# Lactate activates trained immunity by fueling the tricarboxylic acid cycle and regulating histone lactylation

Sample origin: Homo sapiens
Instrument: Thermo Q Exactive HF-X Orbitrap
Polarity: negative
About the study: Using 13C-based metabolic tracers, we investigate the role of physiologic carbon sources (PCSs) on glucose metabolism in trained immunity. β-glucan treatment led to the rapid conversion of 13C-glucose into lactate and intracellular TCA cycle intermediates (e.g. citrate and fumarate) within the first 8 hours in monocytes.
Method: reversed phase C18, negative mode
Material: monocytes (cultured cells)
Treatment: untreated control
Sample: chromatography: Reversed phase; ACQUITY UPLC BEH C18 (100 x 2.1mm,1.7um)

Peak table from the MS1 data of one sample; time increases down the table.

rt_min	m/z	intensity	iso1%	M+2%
1.98	166.9842	8.1e3	-	-
1.98	290.7642	4.4e3	-	-
1.99	267.0980	8.2e3	-	-
1.99	267.0472	7.6e3	-	-
1.99	224.8948	5.6e3	-	-
2.00	286.7697	4.3e3	-	-
2.00	269.0738	5.9e3	-	-
2.01	297.9489	8.2e3	-	-
2.01	177.0409	3.8e3	-	-
2.02	365.0511	2.2e4	14	-
2.02	357.0696	8.0e3	16	-
2.02	239.8718	6.7e3	-	-
2.03	295.9520	8.2e3	-	-
2.03	328.7929	6.3e3	-	-
2.03	166.8885	4.2e3	-	-
2.03	325.0328	4.2e3	-	-
2.06	270.0808	6.2e3	-	-
2.07	267.0671	3.5e4	-	-
2.07	366.9990	1.1e4	-	-
2.09	208.9350	2.0e4	-	-
2.10	331.0731	8.5e3	-	-
2.10	250.0217	3.8e3	-	-
2.11	208.0289	1.8e4	-	-
2.11	397.0322	1.1e4	-	-
2.12	335.0616	1.8e4	-	-
2.12	392.0890	1.7e4	13	-
2.12	226.0838	6.7e3	-	-
2.12	365.0917	4.0e3	-	-
2.13	214.9497	5.7e3	-	-
2.14	208.9350	5.7e4	-	-
2.14	209.9346	6.7e3	-	-
2.15	222.0446	4.8e3	-	-
2.17	208.0619	4.4e3	-	-
2.18	220.9185	5.6e4	5	101
2.18	210.9321	2.4e4	-	-
2.18	224.9126	1.7e4	-	-
2.18	251.1041	1.7e4	14	-
2.18	198.9548	1.5e4	-	-
2.18	270.9758	1.3e4	-	-
2.18	318.0616	1.1e4	-	-
2.18	336.0765	1.0e4	-	-
2.18	365.1362	4.9e3	-	-
2.18	320.0588	3.9e3	-	-
2.20	288.9864	9.1e3	-	-
2.20	216.0340	7.3e3	-	-
2.21	335.9027	4.5e3	-	-
2.21	316.8481	4.5e3	-	-
2.21	250.0394	7.6e3	-	-
2.22	276.9320	1.8e4	-	-
2.23	336.8990	1.7e4	-	-
2.23	151.0075	5.1e3	-	-
2.23	322.0609	4.9e3	-	-
2.23	275.9357	4.7e3	-	-
2.23	245.0241	4.5e3	-	-
2.23	274.0759	4.2e3	-	-
2.23	304.9145	4.1e3	-	-
2.23	238.9159	4.0e3	-	-
2.24	203.0500	5.3e3	-	-
2.24	241.8710	5.2e3	-	-
2.25	154.9479	2.8e4	-	-
2.25	292.0865	4.0e3	-	-
2.27	247.0397	7.4e3	-	-
2.27	196.8948	7.3e3	-	-
2.27	174.9475	4.3e3	-	-
2.27	200.9534	4.3e3	-	-
2.27	170.8338	4.1e3	-	-
2.27	269.0670	5.4e3	-	-
2.28	158.9790	2.2e4	-	-
2.28	192.9139	2.2e4	-	-
2.28	337.8987	4.1e3	-	-
2.28	169.0624	4.0e3	-	-
2.29	173.9580	2.0e4	-	-
2.29	320.8870	9.8e3	-	-
2.29	203.0501	7.7e3	-	-
2.29	278.0708	6.5e3	-	-
2.29	236.0239	5.8e3	-	-
2.29	340.8364	5.8e3	-	-
2.29	206.0463	4.5e3	-	-
2.29	262.0394	5.0e3	-	-
2.30	154.9479	2.7e4	-	-
2.30	315.8491	4.1e3	-	-
2.30	151.0616	3.8e3	-	-
2.31	218.9638	2.8e4	-	-
2.31	308.8643	3.9e3	-	-
2.32	232.9251	1.1e4	-	-
2.32	230.8824	6.9e3	-	-
2.32	318.8488	6.0e3	-	-
2.32	345.2151	4.3e3	-	-
2.32	385.8741	3.9e3	-	-
2.33	206.0298	5.3e3	-	-
2.33	292.8919	4.7e3	-	-
2.33	212.9164	1.9e4	-	-
2.33	156.9373	9.4e3	-	-
2.33	194.9058	6.8e3	-	-
2.33	200.9868	4.4e3	-	-
2.33	288.0551	4.3e3	-	-
2.34	240.9113	5.4e4	-	-
2.34	246.0445	3.2e4	12	5
2.35	238.0952	1.6e4	11	-
2.35	272.8830	7.4e3	-	-
2.35	290.8937	6.5e3	-	-
2.35	180.9002	4.4e3	-	-
2.35	332.9166	4.0e3	-	-
2.35	218.0132	1.9e4	-	-
2.35	236.0061	1.0e4	-	-
2.35	220.8536	5.1e3	-	-
2.35	196.9214	3.9e3	-	-
2.36	192.9139	2.0e4	-	-
2.36	194.9110	1.2e4	-	-
2.36	339.0698	4.8e3	-	-
2.36	217.0293	4.1e3	-	-
2.37	154.9479	2.5e4	-	-
2.37	258.9213	1.2e4	-	-
2.37	251.0789	1.2e4	-	-
2.37	239.0876	8.4e3	-	-
2.37	305.0551	7.5e3	-	-
2.37	315.0839	5.2e3	-	-
2.37	286.1889	4.7e3	-	-
2.37	326.1069	4.5e3	-	-
2.37	312.9089	4.4e3	-	-
2.37	318.0772	4.3e3	-	-
2.38	350.0559	1.6e4	14	-
2.39	330.5756	8.0e3	-	-
2.39	257.9251	4.7e3	-	-
2.40	188.9867	3.4e4	-	-
2.40	219.0878	4.7e3	-	-
2.41	368.0664	5.9e3	-	-
2.41	263.0710	4.3e3	-	-
2.41	294.1022	4.3e3	-	-
2.41	231.0165	4.1e3	-	-
2.42	208.0289	1.3e4	-	-
2.43	262.0506	1.0e4	-	-
2.44	257.0783	1.2e4	-	-
2.44	320.0743	6.3e3	-	-
2.44	164.0845	4.5e3	-	-
2.44	213.0773	4.3e3	-	-
2.45	293.0550	1.0e4	-	-
2.45	266.0898	4.8e3	-	-
2.46	359.9851	4.1e3	-	-
2.46	301.9707	4.5e3	-	-
2.47	310.0025	5.6e4	12	-
2.47	190.0548	4.5e4	-	-
2.47	231.9321	4.0e4	-	-
2.47	164.0750	2.0e4	-	-
2.47	261.1538	1.9e4	13	-
2.47	260.0600	9.8e3	-	-
2.47	235.9540	7.2e3	-	-
2.47	259.1383	6.6e3	-	-
2.47	244.0288	6.1e3	-	-
2.47	278.0524	6.0e3	-	-
2.47	304.0978	5.4e3	-	-
2.47	164.0781	4.8e3	-	-
2.47	164.0787	4.0e3	-	-
2.47	319.0327	3.8e3	-	-
2.48	215.1405	2.1e4	12	-
2.48	278.0344	1.7e4	14	-
2.48	377.9902	5.5e3	-	-
2.48	151.0616	4.5e3	-	-
2.48	227.0930	4.4e3	-	-
2.48	362.0176	4.0e3	-	-
2.49	346.0565	4.0e4	13	-
2.49	267.1466	4.9e3	-	-
2.50	258.1350	4.9e4	-	-
2.50	182.0134	6.8e3	-	-
2.50	181.0372	4.4e3	-	-
2.50	205.0722	3.8e3	-	-
2.50	196.0732	3.1e4	8	-
2.51	244.9601	4.4e3	-	-
2.52	338.0376	1.6e4	9	12
2.52	291.0661	9.9e3	-	-
2.52	336.0401	8.2e3	-	-
2.52	351.1333	7.4e3	21	-
2.53	232.0595	1.8e4	-	-
2.53	165.0692	9.4e3	-	-
2.53	219.0149	6.0e3	-	-
2.53	344.0455	4.1e3	-	-
2.53	289.9447	3.6e4	9	58
2.53	227.1406	2.4e4	15	-
2.53	187.9423	2.2e4	-	-
2.53	294.0300	1.6e4	16	-
2.53	172.0990	1.3e4	-	-
2.53	316.9640	4.4e3	-	-
2.54	279.1355	1.3e4	19	-
2.54	299.9736	1.3e4	-	-
2.54	156.0758	4.2e3	-	-
2.55	191.0202	2.5e4	-	-
2.55	156.0672	1.6e4	-	-
2.55	308.0071	4.8e3	-	-
2.55	283.0579	4.1e3	-	-
2.56	218.0939	4.5e3	-	-
2.56	266.0707	4.7e4	-	-
2.56	239.1041	1.1e4	-	-
2.56	164.0768	1.1e4	-	-
2.56	189.0310	8.0e3	-	-
2.56	264.0915	7.2e3	-	-
2.56	232.9322	5.2e3	-	-
2.56	275.0711	4.4e3	-	-
2.56	188.0569	3.8e3	-	-
2.57	158.0828	3.5e4	-	-
2.57	218.9638	2.0e4	-	-
